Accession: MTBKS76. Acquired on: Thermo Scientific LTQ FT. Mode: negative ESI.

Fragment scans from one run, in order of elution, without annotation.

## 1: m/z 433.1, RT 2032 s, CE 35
271.0(999)
272.0(58)
269.0(37)

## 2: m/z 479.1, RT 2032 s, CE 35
433.0(999)
314.0(19)
315.0(12)

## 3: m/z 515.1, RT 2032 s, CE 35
353.0(999)
354.0(126)
299.0(20)
203.0(17)
316.9(14)
471.0(13)
335.1(12)

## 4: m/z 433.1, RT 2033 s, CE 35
271.0(999)
272.0(62)
269.1(52)

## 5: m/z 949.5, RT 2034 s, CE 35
787.3(999)
788.4(342)
751.3(237)
931.3(145)
769.2(101)
752.3(95)
607.3(59)
932.4(53)
913.3(49)
625.3(35)
589.5(35)
515.0(34)
608.3(25)
741.2(24)
914.4(23)
571.2(20)
770.3(18)
829.3(16)
902.7(12)
626.4(10)

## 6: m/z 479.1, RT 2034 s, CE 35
433.0(999)
314.0(75)
315.0(33)
388.1(23)
291.0(17)
431.9(15)
357.0(13)

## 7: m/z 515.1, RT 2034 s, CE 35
353.0(999)
354.1(131)
299.1(28)
203.0(21)
317.0(20)
335.2(18)
255.0(13)
470.9(11)

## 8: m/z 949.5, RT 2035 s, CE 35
787.3(999)
788.4(425)
751.2(210)
931.3(185)
769.4(114)
607.3(79)
913.3(73)
932.4(72)
752.4(66)
770.4(52)
625.3(44)
914.4(44)
514.8(43)
741.1(37)
571.4(31)
608.5(26)
589.3(21)
902.7(15)
929.1(14)
353.1(13)
901.5(11)

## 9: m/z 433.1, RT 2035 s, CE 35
271.0(999)
269.0(67)
272.0(55)
270.4(43)

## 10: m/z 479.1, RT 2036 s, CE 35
432.9(999)
314.0(124)
315.0(69)
388.0(42)
357.0(32)
291.0(27)
317.2(26)
316.1(17)
435.2(12)
459.2(12)

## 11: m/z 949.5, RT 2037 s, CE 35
787.3(999)
788.3(414)
751.2(210)
931.3(174)
932.3(101)
769.3(99)
752.4(91)
607.3(89)
913.3(89)
914.4(44)
770.3(41)
625.3(35)
903.0(33)
608.1(25)
589.3(20)
742.1(19)
903.9(18)
741.1(17)
626.4(16)
789.4(14)
571.2(11)

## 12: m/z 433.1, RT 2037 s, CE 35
271.0(999)
269.0(87)
272.0(66)
311.1(12)

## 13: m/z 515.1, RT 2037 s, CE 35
353.0(999)
354.0(146)
299.0(58)
203.0(51)
316.9(36)
335.0(27)
255.1(25)
173.1(19)
470.9(17)
179.0(11)
300.0(11)
351.0(10)

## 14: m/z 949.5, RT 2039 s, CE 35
787.3(999)
788.4(343)
751.4(237)
931.4(132)
769.3(88)
752.4(73)
913.3(70)
607.1(69)
741.2(66)
932.5(46)
625.3(36)
608.4(34)
914.4(33)
929.2(29)
589.3(26)
770.3(25)
901.4(24)
903.1(18)
626.4(17)
811.5(16)
725.1(15)
571.5(15)
930.7(14)
605.3(11)

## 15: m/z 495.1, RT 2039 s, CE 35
449.0(999)
433.2(28)
333.1(19)
450.2(15)
331.2(14)
404.1(13)
332.4(12)
451.1(11)
476.2(11)

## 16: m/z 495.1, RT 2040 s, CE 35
449.0(999)
450.9(18)
433.2(16)
333.2(15)
331.2(14)

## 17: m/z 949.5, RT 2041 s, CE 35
787.3(999)
788.3(399)
751.3(284)
931.3(190)
607.3(102)
932.3(99)
752.3(91)
769.4(87)
913.3(74)
741.1(70)
770.4(64)
608.3(31)
625.2(30)
914.2(29)
901.2(28)
742.1(27)
571.2(24)
903.2(20)
929.5(20)
905.3(18)
902.2(15)
785.4(15)
572.3(14)
768.4(12)
733.4(12)
726.2(12)
925.3(11)
589.1(11)
626.4(10)

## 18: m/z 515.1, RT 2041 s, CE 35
353.0(999)
354.1(169)
202.9(85)
299.0(78)
317.0(54)
335.1(42)
255.2(32)
173.0(32)
178.9(21)
470.5(18)
471.2(14)
300.1(10)

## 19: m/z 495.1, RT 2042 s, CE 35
449.1(999)
331.2(17)
333.1(16)
475.2(14)
451.1(14)
433.1(13)
404.0(11)

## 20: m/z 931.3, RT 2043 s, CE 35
707.1(999)
725.1(577)
708.2(268)
739.0(235)
726.1(174)
721.2(99)
740.1(75)
751.0(54)
722.3(31)
631.1(17)
587.2(14)
299.1(13)
575.2(12)
765.0(11)
752.1(11)

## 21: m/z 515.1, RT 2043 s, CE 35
353.0(999)
354.1(173)
298.9(112)
203.0(77)
317.0(54)
335.0(45)
173.0(34)
255.0(33)
471.0(24)
179.1(16)
350.9(13)
175.0(12)

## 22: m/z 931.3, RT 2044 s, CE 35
707.1(999)
725.1(530)
708.2(297)
739.1(242)
726.1(157)
740.1(94)
721.1(90)
751.1(38)
765.1(23)
722.2(19)
752.2(16)
593.1(10)
631.2(10)

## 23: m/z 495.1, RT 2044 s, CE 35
449.0(999)
333.0(19)
331.3(13)
403.8(12)
472.2(12)
447.7(11)

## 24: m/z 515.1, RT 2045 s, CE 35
353.0(999)
354.1(147)
298.9(97)
203.0(84)
317.0(58)
335.1(43)
255.1(37)
173.0(30)
179.0(22)
471.1(17)
300.1(10)

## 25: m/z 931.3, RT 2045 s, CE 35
707.1(999)
725.1(547)
708.1(305)
739.1(274)
726.2(164)
721.1(110)
740.1(84)
751.1(42)
722.2(37)
765.0(16)
631.1(16)
575.2(14)
752.2(13)
766.0(11)
593.2(10)

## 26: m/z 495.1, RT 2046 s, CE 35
449.0(999)
333.0(25)
331.1(22)
450.7(19)
475.4(18)

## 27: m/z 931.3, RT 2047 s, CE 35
707.1(999)
725.1(551)
708.2(291)
739.1(224)
726.2(198)
721.1(83)
740.2(79)
751.1(39)
722.2(39)
631.1(19)
593.0(17)
575.2(15)
285.2(10)

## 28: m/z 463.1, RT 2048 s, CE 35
301.0(999)
302.1(23)
325.0(22)

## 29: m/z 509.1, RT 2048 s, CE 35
463.1(999)
449.2(600)
471.1(420)
465.1(264)
489.3(184)
462.0(168)
301.2(152)
235.9(145)
447.2(140)
491.2(125)
271.1(120)
345.0(114)
450.1(110)
460.9(99)
463.9(91)
428.2(85)
484.3(78)
348.4(71)
287.1(68)
473.1(67)
466.3(66)
472.1(64)
448.4(62)
490.2(56)
439.8(54)
429.3(52)
347.4(51)
327.2(50)
253.9(41)
272.1(39)
320.2(36)
267.2(35)
433.1(35)
422.2(34)
227.0(32)
326.2(31)

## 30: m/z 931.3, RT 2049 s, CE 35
707.1(999)
725.0(586)
708.2(281)
739.0(253)
726.2(168)
740.1(73)
721.1(69)
751.0(39)
722.2(29)
765.1(20)
575.0(19)
593.2(17)
285.0(16)
607.1(14)
631.1(14)
752.0(14)

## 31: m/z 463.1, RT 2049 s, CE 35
301.0(999)
325.1(27)
302.0(24)
343.0(10)

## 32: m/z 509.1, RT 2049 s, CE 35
463.0(999)
449.1(466)
270.9(194)
471.0(158)
347.1(109)
489.4(98)
236.1(98)
450.2(95)
447.2(89)
345.0(79)
301.1(75)
448.3(72)
433.3(71)
309.0(65)
491.1(59)
272.1(56)
428.1(54)
484.9(49)
254.1(48)
465.0(48)
440.8(45)
345.9(44)
463.7(42)
471.8(40)
356.1(39)
227.1(37)
500.2(32)
443.2(31)
483.9(30)
451.0(30)
461.3(30)
374.2(28)
427.4(28)
487.1(26)
329.3(23)
343.5(22)

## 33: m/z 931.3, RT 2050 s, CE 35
707.0(999)
725.1(560)
708.1(289)
739.1(258)
726.1(160)
721.1(95)
740.2(81)
751.1(40)
722.2(29)
631.2(17)
587.1(15)
765.2(14)
575.0(13)
285.1(12)
593.1(11)

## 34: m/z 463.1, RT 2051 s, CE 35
301.0(999)
302.0(39)
325.1(25)
404.8(10)

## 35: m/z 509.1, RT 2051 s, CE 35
463.0(999)
449.1(463)
450.1(186)
271.0(173)
471.0(171)
489.3(165)
235.8(146)
465.1(110)
301.1(107)
462.0(104)
427.2(92)
327.3(87)
448.4(84)
344.9(81)
227.2(72)
490.0(67)
347.2(64)
491.0(57)
440.8(55)
447.3(55)
346.3(52)
328.2(40)
433.2(39)
387.9(37)
451.3(37)
472.0(35)
463.7(34)
272.9(33)
485.7(31)
487.1(29)
271.9(29)
355.3(29)
325.1(29)
476.1(29)
493.3(28)
378.5(24)

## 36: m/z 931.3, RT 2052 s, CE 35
707.1(999)
725.1(623)
708.2(331)
739.0(269)
726.1(174)
721.1(92)
740.0(79)
751.1(31)
722.2(25)
607.1(17)
631.3(14)
575.1(13)
617.2(12)
593.3(11)

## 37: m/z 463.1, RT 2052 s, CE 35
301.0(999)
301.9(31)
325.0(22)

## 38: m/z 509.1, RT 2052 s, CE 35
463.0(999)
449.0(471)
345.2(152)
271.1(141)
462.2(131)
471.0(123)
450.1(115)
236.0(108)
347.2(108)
489.2(98)
301.2(79)
491.3(73)
447.6(63)
440.7(59)
346.3(59)
451.0(58)
489.9(50)
487.0(49)
461.3(40)
227.1(39)
465.0(38)
327.3(37)
348.9(35)
472.0(33)
433.1(33)
272.1(33)
287.2(32)
328.3(28)
370.9(27)
466.3(26)
485.8(26)
163.0(26)
307.3(22)
306.4(21)
445.2(21)
459.2(21)

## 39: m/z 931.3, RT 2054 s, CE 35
707.0(999)
725.1(591)
708.1(290)
739.1(260)
726.1(198)
721.0(99)
740.1(81)
751.0(37)
722.0(36)
575.1(16)
587.3(15)
631.2(13)
765.1(13)
299.1(10)
593.0(10)

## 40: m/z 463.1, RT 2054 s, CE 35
301.0(999)
325.0(22)
302.0(18)
343.1(10)
